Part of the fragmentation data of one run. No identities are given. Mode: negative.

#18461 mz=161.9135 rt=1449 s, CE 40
Large [>25%]: m/z 115.921
Medium [5-25%]: m/z 161.914
Small [<5%]: m/z 61.988, 99.926

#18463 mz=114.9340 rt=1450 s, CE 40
Large [>25%]: m/z 114.934, 97.931
Medium [5-25%]: m/z 58.939

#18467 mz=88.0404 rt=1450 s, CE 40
Large [>25%]: m/z 73.655, 64.953

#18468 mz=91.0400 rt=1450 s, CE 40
Large [>25%]: m/z 74.991
Medium [5-25%]: m/z 59.967

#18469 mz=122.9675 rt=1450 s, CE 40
Large [>25%]: m/z 78.959, 55.408, 51.501, 59.256

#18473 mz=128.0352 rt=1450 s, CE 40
Large [>25%]: m/z 128.035, 73.918, 60.381

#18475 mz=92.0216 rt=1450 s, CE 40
Large [>25%]: m/z 75.990
Medium [5-25%]: m/z 74.991, 92.021, 59.967, 60.967

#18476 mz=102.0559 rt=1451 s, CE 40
Large [>25%]: m/z 102.056, 61.988, 73.030

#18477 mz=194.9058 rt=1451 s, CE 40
Large [>25%]: m/z 181.002, 177.895, 135.009
Medium [5-25%]: m/z 153.019, 178.903, 125.024, 107.014, 117.929, 160.892
Small [<5%]: m/z 119.131

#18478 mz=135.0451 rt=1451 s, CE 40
Large [>25%]: m/z 135.045, 93.034

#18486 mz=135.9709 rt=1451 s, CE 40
Large [>25%]: m/z 135.971, 109.942
Medium [5-25%]: m/z 71.088, 80.887

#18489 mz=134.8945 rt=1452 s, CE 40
Large [>25%]: m/z 134.895
Medium [5-25%]: m/z 93.035, 126.035, 79.931, 86.874

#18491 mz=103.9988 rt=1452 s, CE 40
Large [>25%]: m/z 84.679, 60.009, 64.827, 55.678

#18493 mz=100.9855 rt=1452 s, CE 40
Large [>25%]: m/z 56.996, 95.745, 96.311, 50.807

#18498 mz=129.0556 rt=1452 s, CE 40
Large [>25%]: m/z 100.246, 50.497

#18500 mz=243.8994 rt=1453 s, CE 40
Large [>25%]: m/z 61.988, 243.899
Medium [5-25%]: m/z 197.906
Small [<5%]: m/z 209.045, 109.888, 138.020, 146.109

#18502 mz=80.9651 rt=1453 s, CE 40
Large [>25%]: m/z 80.965
Medium [5-25%]: m/z 78.959
Small [<5%]: m/z 70.890

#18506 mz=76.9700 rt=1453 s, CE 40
Large [>25%]: m/z 76.970
Small [<5%]: m/z 59.967, 59.985, 61.964, 50.075

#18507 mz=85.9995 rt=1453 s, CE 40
Large [>25%]: m/z 86.000
Medium [5-25%]: m/z 74.201

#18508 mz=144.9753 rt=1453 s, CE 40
Large [>25%]: m/z 68.559, 56.569, 60.432, 57.618, 50.945, 60.085

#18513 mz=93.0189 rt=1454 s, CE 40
Large [>25%]: m/z 65.040, 74.991, 76.988, 73.011

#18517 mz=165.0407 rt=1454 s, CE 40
Large [>25%]: m/z 149.009
Medium [5-25%]: m/z 165.041, 121.029, 74.991
Small [<5%]: m/z 91.022, 136.053, 93.001, 147.893, 150.032

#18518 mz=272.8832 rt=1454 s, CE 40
Large [>25%]: m/z 116.928, 272.883
Medium [5-25%]: m/z 61.988
Small [<5%]: m/z 236.863, 254.873, 228.867

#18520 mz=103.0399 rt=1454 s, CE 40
Large [>25%]: m/z 88.430, 86.468, 91.885, 71.374, 51.073, 70.369, 65.336

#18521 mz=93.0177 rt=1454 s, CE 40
Large [>25%]: m/z 65.040, 74.991, 76.988
Medium [5-25%]: m/z 73.011

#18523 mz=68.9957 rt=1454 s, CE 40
Large [>25%]: m/z 68.996
Medium [5-25%]: m/z 50.230, 51.215

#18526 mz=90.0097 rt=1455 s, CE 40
Large [>25%]: m/z 90.010
Small [<5%]: m/z 54.729, 84.934

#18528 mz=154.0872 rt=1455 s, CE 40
Large [>25%]: m/z 127.026, 154.087, 85.004
Medium [5-25%]: m/z 61.988, 102.031, 127.077, 66.010

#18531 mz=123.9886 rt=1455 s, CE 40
Large [>25%]: m/z 68.991, 87.238

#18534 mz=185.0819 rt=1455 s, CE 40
Large [>25%]: m/z 141.092, 185.081, 90.097

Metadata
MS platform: Thermo Q Exactive HF-X Orbitrap
This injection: method: negative ion data-dependent MS/MS; run type: pooled QC; chromatography: HILIC; SeQuant ZIC- pHILIC (150 x 2.1mm,5um); material: Blood (serum)
Dataset: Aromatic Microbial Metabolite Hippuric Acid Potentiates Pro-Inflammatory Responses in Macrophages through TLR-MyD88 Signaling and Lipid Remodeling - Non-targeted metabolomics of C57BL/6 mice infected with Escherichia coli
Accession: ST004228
